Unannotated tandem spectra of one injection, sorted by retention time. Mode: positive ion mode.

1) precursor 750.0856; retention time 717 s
693.3456 : 41
709.3802 : 1000
710.3837 : 452
711.3809 : 530
712.3796 : 191
713.3858 : 37

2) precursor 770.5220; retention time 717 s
158.9642 : 89
216.9158 : 60
226.9524 : 1000
242.9354 : 66
257.8527 : 72
294.9371 : 139
362.9281 : 129
430.9165 : 183
470.0970 : 76
498.9046 : 237
498.9696 : 67
566.8869 : 132
634.4131 : 66
634.8786 : 340
702.4121 : 76
702.8663 : 161
766.6735 : 90
767.5261 : 61

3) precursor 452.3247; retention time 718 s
155.1797 : 577
173.1147 : 634
179.0889 : 704
189.0795 : 690
214.2536 : 521
226.9511 : 408
242.2875 : 535
247.1383 : 704
282.3129 : 563
293.0952 : 1000
318.8808 : 577
320.9669 : 507
381.3118 : 648
406.3304 : 535
413.2846 : 802
431.2589 : 619
449.1986 : 507
449.2866 : 902

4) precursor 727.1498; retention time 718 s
135.0796 : 342
158.9643 : 691
215.0934 : 309
226.9543 : 572
234.0924 : 316
369.0298 : 362
430.9181 : 375
469.9417 : 303
681.4770 : 671
682.4678 : 447
685.4262 : 744
685.5110 : 309
686.4346 : 1000
687.4290 : 316
724.3987 : 322
725.0256 : 375
725.4377 : 533
725.5709 : 303

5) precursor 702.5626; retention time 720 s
133.0919 : 88
147.1164 : 130
151.1153 : 90
158.9643 : 122
189.0900 : 77
226.9511 : 1000
289.0940 : 181
294.9360 : 121
345.1638 : 361
361.1394 : 153
362.9265 : 253
430.9131 : 947
431.9177 : 91
498.9003 : 237
566.8915 : 153
639.3943 : 103
699.5039 : 82
700.3423 : 118

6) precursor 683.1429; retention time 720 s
105.0673 : 462
199.0964 : 500
226.9538 : 1000
256.9611 : 442
260.8586 : 442
283.2627 : 510
297.1838 : 490
319.2320 : 529
325.0655 : 644
359.0347 : 577
371.1041 : 490
456.8603 : 452
495.2674 : 520
547.1562 : 462
613.3380 : 702
681.4246 : 529
681.4814 : 654
681.6353 : 452

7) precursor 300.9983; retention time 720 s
184.8906 : 1000
232.9847 : 331
258.2837 : 314
263.7629 : 306
299.1794 : 504

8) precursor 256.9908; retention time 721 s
171.1011 : 594
187.0538 : 547
190.9655 : 750
217.1205 : 766
239.1495 : 578
240.1542 : 1000
255.0631 : 562
255.1235 : 609

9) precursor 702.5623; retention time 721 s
147.1205 : 126
158.9649 : 228
189.1644 : 90
226.9515 : 1000
289.1040 : 88
345.1603 : 172
351.1839 : 63
362.9259 : 219
389.3036 : 56
401.2181 : 80
404.1497 : 56
430.9129 : 711
431.9150 : 65
498.8954 : 299
566.8841 : 158
634.8721 : 85
678.1262 : 59
700.4337 : 70

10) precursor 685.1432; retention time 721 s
143.0656 : 63
211.0833 : 73
217.0059 : 59
226.9498 : 306
283.2791 : 71
305.1621 : 74
310.1017 : 71
362.9198 : 61
395.8893 : 65
421.7623 : 61
429.0871 : 82
430.9102 : 74
448.1761 : 61
513.2192 : 63
566.8790 : 74
681.4086 : 74
682.7212 : 65
683.4295 : 1000

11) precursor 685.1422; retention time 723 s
153.0862 : 52
158.9664 : 77
214.0227 : 52
226.9505 : 61
257.1076 : 51
311.2968 : 51
386.0940 : 52
401.9409 : 81
431.9147 : 85
446.9045 : 77
447.8988 : 80
496.2628 : 85
514.8664 : 52
635.9106 : 58
676.2307 : 53
682.4006 : 107
683.4316 : 1000
683.6382 : 75

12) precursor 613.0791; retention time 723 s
135.0051 : 620
158.9658 : 704
221.0916 : 774
255.2372 : 774
265.9652 : 620
283.3332 : 648
356.2147 : 648
379.9140 : 690
400.9905 : 648
482.5531 : 704
567.4289 : 648
570.0157 : 648
583.3937 : 676
609.3373 : 803
609.3693 : 760
609.6696 : 1000
611.3259 : 986
611.5756 : 803

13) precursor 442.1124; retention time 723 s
62.9498 : 737
158.9656 : 790
198.0920 : 702
217.1115 : 807
218.1068 : 614
226.9525 : 755
245.0953 : 737
252.8742 : 755
276.1227 : 737
325.0615 : 649
340.3553 : 790
396.4325 : 719
397.3441 : 790
399.2268 : 737
407.7142 : 667
439.2462 : 737
440.0350 : 860
440.2325 : 1000

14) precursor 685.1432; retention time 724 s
226.9479 : 100
496.2712 : 103
664.4462 : 105
665.4567 : 143
683.4321 : 1000

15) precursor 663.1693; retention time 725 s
226.9504 : 201
362.9311 : 109
383.1390 : 206
384.1384 : 154
439.2039 : 402
440.2112 : 270
456.8340 : 99
495.2664 : 1000
496.2738 : 266
527.3967 : 90
551.3288 : 181
607.3887 : 342
608.3935 : 171
609.4006 : 109
633.3307 : 89
661.3529 : 112
661.4684 : 127
661.5508 : 136

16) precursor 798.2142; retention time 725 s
121.0906 : 59
129.9817 : 53
136.1132 : 1000
137.1092 : 118
158.9649 : 63
214.1312 : 57
226.9493 : 92
255.9354 : 53
362.9214 : 70
430.9155 : 145
470.3145 : 61
524.8289 : 54
566.8763 : 63
666.8358 : 57
685.4383 : 51
727.4747 : 157
728.4702 : 51
794.4971 : 71

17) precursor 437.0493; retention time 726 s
150.9737 : 850
156.0783 : 633
184.8882 : 683
233.0671 : 650
252.8813 : 750
254.8728 : 733
302.9904 : 650
320.8724 : 750
321.8623 : 683
369.2130 : 834
374.2683 : 733
406.2177 : 650
409.2157 : 650
434.2105 : 1000
434.2970 : 750
435.1691 : 733
435.2480 : 750
435.2890 : 683

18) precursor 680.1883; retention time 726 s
158.9670 : 61
226.9522 : 65
327.0786 : 48
383.1413 : 47
439.2041 : 287
440.2037 : 100
495.2649 : 918
496.2692 : 374
551.3251 : 341
552.3360 : 99
607.3857 : 117
609.4030 : 45
613.3402 : 78
663.4528 : 1000
664.4553 : 606
665.4574 : 101
677.4429 : 49
678.4635 : 45

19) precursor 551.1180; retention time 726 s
156.1007 : 258
199.0961 : 253
214.0379 : 276
240.2777 : 316
241.2660 : 264
254.2866 : 477
265.9660 : 270
271.1651 : 373
289.9108 : 339
296.3203 : 253
311.3516 : 282
481.2606 : 1000
481.3747 : 253
482.2664 : 620
489.3749 : 305
509.5346 : 253
548.5824 : 396
549.3340 : 425

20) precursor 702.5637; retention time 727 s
158.9636 : 851
226.9523 : 1000
227.9508 : 159
289.0973 : 170
345.1612 : 266
362.9234 : 432
401.2130 : 241
404.1415 : 202
430.9143 : 765
495.2644 : 250
496.2643 : 135
498.8982 : 321
551.3248 : 196
551.3656 : 153
566.8835 : 346
607.3870 : 198
663.4481 : 290
699.3814 : 139

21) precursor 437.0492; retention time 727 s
129.9881 : 533
208.8483 : 754
265.9557 : 948
329.1690 : 455
369.1893 : 481
369.3844 : 455
371.1576 : 559
403.2977 : 520
417.2418 : 533
434.0064 : 559
434.4377 : 559
435.2338 : 403
435.2737 : 1000
435.3831 : 429

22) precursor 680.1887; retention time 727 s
226.9561 : 51
383.1385 : 67
439.2023 : 237
440.2089 : 114
459.9025 : 44
495.2643 : 678
496.2688 : 335
498.2659 : 44
551.3279 : 307
552.3279 : 132
553.3328 : 66
607.3903 : 69
609.4013 : 48
613.3455 : 53
663.4494 : 1000
664.4524 : 349
665.4624 : 119
677.4236 : 52

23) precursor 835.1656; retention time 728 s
158.9654 : 158
173.0789 : 1000
226.9514 : 539
265.9635 : 83
294.9385 : 71
327.2363 : 62
362.9243 : 206
379.9128 : 85
423.1740 : 60
430.9067 : 148
498.8965 : 76
566.8831 : 126
566.8928 : 139
567.8918 : 72
685.4341 : 88
702.8582 : 228
770.8304 : 75
771.4838 : 94

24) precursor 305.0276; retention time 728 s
115.8900 : 307
125.9266 : 349
143.0728 : 349
168.9935 : 287
206.1618 : 329
264.1992 : 419
302.1206 : 245
303.0277 : 273
303.1049 : 1000
303.1430 : 517

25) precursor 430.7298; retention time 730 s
129.9846 : 33
131.0706 : 30
141.1346 : 40
149.0258 : 35
158.9652 : 155
160.9696 : 35
226.9515 : 1000
227.9531 : 86
265.9654 : 87
294.9380 : 79
297.0707 : 32
362.9295 : 48
415.2555 : 74
416.2629 : 33
428.2401 : 33
428.2702 : 36
429.1790 : 60

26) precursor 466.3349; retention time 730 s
134.0910 : 239
158.9644 : 449
242.2807 : 200
254.2945 : 215
265.9623 : 849
270.3166 : 220
283.1656 : 200
295.1378 : 244
314.3647 : 215
330.9881 : 200
380.3710 : 215
387.0063 : 283
462.7414 : 200
463.2824 : 1000
463.7769 : 688
464.2368 : 327
464.2968 : 405
464.5128 : 273

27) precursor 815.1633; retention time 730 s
135.0004 : 78
150.1283 : 1000
151.1302 : 217
152.1370 : 85
166.0339 : 73
193.0821 : 76
226.9503 : 130
257.0314 : 71
294.9442 : 124
333.9640 : 79
362.9199 : 132
482.2915 : 78
485.2420 : 79
498.9210 : 78
533.3706 : 73
551.4479 : 71
616.9921 : 73
812.5001 : 73

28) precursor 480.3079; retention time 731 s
136.0177 : 518
165.0122 : 530
209.0470 : 530
228.2292 : 904
256.2584 : 663
284.1881 : 530
284.2954 : 747
290.2799 : 555
345.0092 : 555
401.2303 : 518
413.2270 : 518
441.3053 : 1000
443.3038 : 614
451.2241 : 518
477.1680 : 663
477.2814 : 555
477.4870 : 614
478.2714 : 518

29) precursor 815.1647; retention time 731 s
150.1286 : 1000
151.1301 : 485
173.0700 : 136
199.0882 : 125
226.9519 : 418
227.0296 : 187
247.9020 : 134
270.9698 : 125
294.9413 : 139
304.9752 : 142
337.0412 : 136
337.2130 : 164
337.2860 : 139
362.9323 : 295
515.8933 : 134
778.1403 : 136
811.6807 : 161
813.5394 : 153

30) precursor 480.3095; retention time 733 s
135.0030 : 146
166.0904 : 168
209.1133 : 143
228.2295 : 460
229.2390 : 165
232.1349 : 165
256.2608 : 239
257.2644 : 165
285.2943 : 177
297.2766 : 146
388.9941 : 140
436.9890 : 146
441.2978 : 1000
442.3086 : 152
477.2298 : 152
478.1568 : 162
478.2241 : 186
478.3463 : 155

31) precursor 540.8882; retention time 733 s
129.9837 : 550
158.9651 : 1000
200.9853 : 393
226.9545 : 657
254.2882 : 436
265.9653 : 436
266.9696 : 450
268.9656 : 628
280.2927 : 400
282.0540 : 514
283.3221 : 386
336.9341 : 564
458.9381 : 557
492.5446 : 464
494.5314 : 564
502.4938 : 643
538.1605 : 436
538.5880 : 579

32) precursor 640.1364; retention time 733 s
122.0970 : 478
214.1658 : 434
226.9513 : 1000
283.2645 : 308
287.1315 : 371
302.1799 : 333
311.2936 : 358
364.9503 : 296
381.2255 : 289
401.9470 : 358
478.2830 : 283
569.3173 : 409
570.3079 : 484
571.3212 : 434
576.9994 : 296
578.2288 : 308
606.4137 : 497
637.3596 : 396

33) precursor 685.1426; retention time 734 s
122.0948 : 52
142.9493 : 62
149.0527 : 53
158.9638 : 54
226.9524 : 116
230.0958 : 51
230.1411 : 53
237.9632 : 58
306.8969 : 59
362.9215 : 130
368.9070 : 52
427.7317 : 63
445.2494 : 54
545.3242 : 54
564.4473 : 53
613.3420 : 52
634.8686 : 62
683.4338 : 1000

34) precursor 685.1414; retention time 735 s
158.9664 : 113
183.1091 : 69
215.0992 : 63
226.9498 : 121
227.9536 : 86
243.1246 : 68
251.0522 : 62
258.9724 : 60
265.9650 : 144
271.0178 : 62
315.8845 : 72
362.9283 : 82
447.8984 : 69
469.3505 : 59
645.3986 : 60
669.3513 : 67
682.6268 : 69
683.4308 : 1000

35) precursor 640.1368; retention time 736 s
158.9695 : 750
170.0876 : 448
226.9497 : 1000
236.1615 : 431
265.9581 : 422
283.2589 : 664
336.9319 : 440
360.3524 : 466
364.9348 : 474
437.2311 : 474
520.5872 : 569
555.3585 : 431
569.3157 : 491
570.3300 : 526
572.9342 : 440
637.4172 : 741
637.5198 : 543
638.3442 : 448

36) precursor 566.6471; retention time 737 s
90.9885 : 97
129.9904 : 105
131.1456 : 113
158.9651 : 272
226.9500 : 1000
227.9511 : 196
242.2556 : 91
265.9793 : 120
282.3076 : 140
292.9634 : 128
294.9381 : 448
362.9249 : 747
363.9228 : 124
430.9121 : 660
520.5452 : 95
520.5832 : 101
522.5541 : 179
563.5923 : 153

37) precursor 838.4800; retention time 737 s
158.9650 : 165
176.1466 : 56
216.9200 : 89
226.9520 : 1000
265.9588 : 91
294.9388 : 90
325.0687 : 76
362.9268 : 210
430.9163 : 173
498.9034 : 94
566.8865 : 320
634.8720 : 79
702.8575 : 323
770.8485 : 110
771.4800 : 125
772.5000 : 73
773.5020 : 58
800.8766 : 58

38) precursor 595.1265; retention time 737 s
158.9686 : 704
226.9520 : 1000
269.3223 : 387
276.9302 : 338
282.3154 : 310
362.9203 : 430
388.8587 : 331
456.8574 : 324
463.1904 : 317
464.5235 : 458
492.5528 : 746
525.2900 : 493
526.2914 : 599
538.5962 : 465
539.5891 : 486
583.3121 : 324
591.3867 : 317
593.3077 : 500

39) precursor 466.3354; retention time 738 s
116.1108 : 128
129.9902 : 358
158.9590 : 139
242.2834 : 128
243.1268 : 175
243.2944 : 136
265.9602 : 567
270.2670 : 136
303.3568 : 131
317.9100 : 136
332.6662 : 156
362.9225 : 172
430.9183 : 136
463.2779 : 583
463.7756 : 1000
464.3049 : 472
464.5211 : 150
464.7781 : 144

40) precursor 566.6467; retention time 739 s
137.1084 : 69
147.0423 : 73
151.1151 : 75
158.9650 : 298
226.9522 : 1000
240.9655 : 73
282.3114 : 121
294.1717 : 73
294.9403 : 240
357.1544 : 76
362.9258 : 576
363.9177 : 73
379.2997 : 73
430.9156 : 373
467.5396 : 78
524.5807 : 72
529.3094 : 70
564.6103 : 130

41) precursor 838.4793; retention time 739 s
158.9624 : 118
226.9511 : 1000
227.9539 : 85
265.9700 : 70
294.9424 : 110
300.9696 : 74
362.9271 : 176
430.9136 : 436
469.9381 : 109
498.9044 : 168
504.9429 : 74
507.2668 : 73
566.8864 : 280
568.8836 : 82
579.4631 : 87
634.8735 : 207
702.8593 : 136
771.4887 : 122

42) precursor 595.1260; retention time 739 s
157.0890 : 242
158.9653 : 412
194.0426 : 242
226.9528 : 644
239.1522 : 227
270.3226 : 268
282.3151 : 851
284.2983 : 237
430.9160 : 283
484.5356 : 237
493.5525 : 366
509.2555 : 242
525.2853 : 1000
526.3002 : 577
538.5898 : 407
547.2903 : 294
553.5522 : 283
593.5746 : 237

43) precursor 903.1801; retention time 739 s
71.9076 : 94
158.9626 : 205
226.9498 : 1000
281.9340 : 102
294.9409 : 184
362.9240 : 286
430.9080 : 240
455.3177 : 123
469.3403 : 98
469.9164 : 144
498.8920 : 190
566.8881 : 134
595.8770 : 98
634.8703 : 226
635.8602 : 144
702.8552 : 144
770.8478 : 230
901.5163 : 104

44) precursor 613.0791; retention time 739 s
132.9845 : 480
135.0014 : 510
158.9644 : 480
200.9467 : 520
209.0380 : 530
251.2058 : 580
350.1589 : 520
362.9287 : 510
425.3464 : 480
478.8177 : 500
529.8270 : 580
597.8852 : 490
609.3689 : 530
609.6664 : 680
610.4243 : 520
610.6552 : 490
611.3348 : 1000
611.4271 : 520

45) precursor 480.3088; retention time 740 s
102.0919 : 222
188.1063 : 240
210.0037 : 272
228.2308 : 557
229.2426 : 231
236.9818 : 235
240.2715 : 240
243.9444 : 321
256.2652 : 1000
257.2668 : 276
284.2387 : 308
285.3059 : 222
326.3590 : 235
366.1712 : 240
410.1583 : 222
441.2974 : 543
442.2997 : 353
478.5268 : 312

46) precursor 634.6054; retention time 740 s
141.0898 : 92
158.9666 : 472
226.9516 : 1000
228.9549 : 163
266.9633 : 84
294.9350 : 145
308.3176 : 112
362.9268 : 792
364.9286 : 92
365.2007 : 94
419.2330 : 86
430.9135 : 708
432.9091 : 97
439.2474 : 92
498.8998 : 202
500.9227 : 86
569.3148 : 183
603.8732 : 86

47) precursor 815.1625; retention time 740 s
135.0008 : 679
150.1238 : 420
158.9699 : 429
163.1157 : 580
218.8163 : 446
226.9525 : 1000
240.1111 : 446
243.1244 : 446
243.9444 : 438
259.1163 : 402
270.9783 : 893
337.9517 : 455
383.0973 : 420
430.9205 : 911
432.9016 : 455
455.3943 : 473
535.4600 : 446
589.2798 : 500

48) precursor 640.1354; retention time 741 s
127.0596 : 389
226.9548 : 1000
233.9795 : 336
241.1608 : 389
243.9488 : 511
273.1450 : 389
294.9411 : 336
295.1941 : 336
311.3070 : 336
381.3152 : 351
401.9384 : 351
439.9192 : 336
449.2125 : 367
469.9214 : 367
524.5913 : 336
553.3015 : 351
569.3101 : 870
637.3311 : 389

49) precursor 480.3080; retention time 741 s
158.9713 : 322
210.2234 : 299
228.2356 : 724
229.0830 : 299
256.2661 : 1000
257.2698 : 690
275.1294 : 259
277.9294 : 282
284.3011 : 759
298.1567 : 282
304.9933 : 339
406.2184 : 270
411.1231 : 264
413.2729 : 299
441.2966 : 385
442.2965 : 322
478.5323 : 471
478.7834 : 310

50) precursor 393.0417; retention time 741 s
158.9655 : 582
167.0336 : 351
207.8092 : 261
226.9492 : 1000
295.9339 : 276
346.7834 : 276
390.1738 : 701
391.1825 : 425

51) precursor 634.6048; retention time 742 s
158.9659 : 338
159.8987 : 68
199.0971 : 59
226.9528 : 1000
252.8786 : 71
294.1902 : 80
298.3182 : 61
362.9241 : 232
397.3063 : 60
401.9296 : 63
430.9142 : 654
485.2831 : 73
498.9034 : 102
566.3322 : 70
566.9102 : 61
569.3064 : 175
631.5690 : 60
632.6904 : 60

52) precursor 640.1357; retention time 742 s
122.0973 : 849
129.9884 : 1000
158.9677 : 472
169.0822 : 464
209.0419 : 456
220.0256 : 376
226.9507 : 432
311.2960 : 584
330.8733 : 368
354.1571 : 416
362.9281 : 552
405.8976 : 416
414.3701 : 360
430.8750 : 352
437.1859 : 392
569.3159 : 976
573.1733 : 352
637.4135 : 608

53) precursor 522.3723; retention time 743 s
216.8314 : 156
226.8522 : 153
269.2183 : 103
270.1660 : 109
270.2039 : 139
282.1909 : 134
284.1716 : 128
390.1172 : 126
437.0518 : 105
455.1254 : 137
480.3094 : 407
481.3089 : 105
481.3171 : 137
519.1165 : 187
520.1331 : 101
520.3000 : 101
520.3587 : 378
522.3743 : 1000

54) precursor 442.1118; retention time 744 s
148.9796 : 218
158.9260 : 190
164.1969 : 213
186.9773 : 213
202.9955 : 190
217.0139 : 227
264.8966 : 232
265.8431 : 218
287.0502 : 175
312.8889 : 175
411.0322 : 180
411.7304 : 180
419.7924 : 204
428.1014 : 213
438.8897 : 270
439.0503 : 218
439.1607 : 190
442.1127 : 1000

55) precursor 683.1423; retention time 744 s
107.9239 : 41
226.8556 : 51
268.1841 : 46
297.1528 : 47
311.1662 : 50
324.9203 : 46
362.7708 : 52
392.8886 : 47
414.7112 : 48
430.7281 : 51
460.7363 : 42
463.6924 : 42
613.0715 : 139
613.1573 : 50
679.1874 : 46
680.3698 : 44
681.1300 : 133
683.1433 : 1000

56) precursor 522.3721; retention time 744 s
133.0453 : 122
151.9108 : 122
184.8067 : 129
216.8320 : 119
269.0385 : 111
453.9798 : 139
455.0726 : 119
456.1434 : 144
458.7566 : 147
464.1082 : 154
472.7042 : 129
480.3092 : 220
481.3092 : 172
487.0934 : 142
519.1083 : 127
520.2914 : 154
520.3557 : 233
522.3724 : 1000

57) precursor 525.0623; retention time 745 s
158.9638 : 169
226.9518 : 143
227.9517 : 103
243.0939 : 87
245.0622 : 111
284.2930 : 87
288.1485 : 87
302.3469 : 87
388.8562 : 123
389.8605 : 87
465.5185 : 183
480.5101 : 308
492.5510 : 179
521.5865 : 125
522.2747 : 93
522.3113 : 93
522.5981 : 1000
522.6987 : 111

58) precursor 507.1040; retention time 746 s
102.0941 : 359
119.0855 : 253
193.0827 : 359
199.0971 : 294
232.0841 : 247
232.9794 : 318
238.2555 : 259
254.1430 : 365
256.2659 : 406
371.1936 : 347
437.2386 : 1000
441.2892 : 453
447.8033 : 253
496.8207 : 253
504.2935 : 265
504.3312 : 253
504.5126 : 377
505.3260 : 394

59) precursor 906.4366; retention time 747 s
158.9654 : 118
226.9510 : 1000
226.9978 : 100
265.9621 : 150
283.2611 : 130
284.2593 : 90
294.9414 : 235
362.9249 : 578
430.9123 : 103
494.5739 : 135
534.7795 : 95
566.9036 : 106
634.8741 : 346
702.8615 : 184
770.8506 : 189
771.8677 : 133
903.5623 : 301
904.5779 : 189

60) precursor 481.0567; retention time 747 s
158.9762 : 316
216.9159 : 271
217.1065 : 381
226.9600 : 516
228.2431 : 342
240.2749 : 271
319.3253 : 342
362.9341 : 316
401.9476 : 323
411.2366 : 310
415.1562 : 303
441.2949 : 1000
441.3696 : 284
442.2913 : 387
464.5082 : 303
474.8143 : 316
478.3084 : 278
479.2288 : 626

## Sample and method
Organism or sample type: Cyanobacteria
Mass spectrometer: maXis
Preparation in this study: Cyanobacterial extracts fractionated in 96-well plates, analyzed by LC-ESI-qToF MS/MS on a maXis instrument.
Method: LC-ESI-qToF MS/MS, maXis
Project: Cyanobacteria
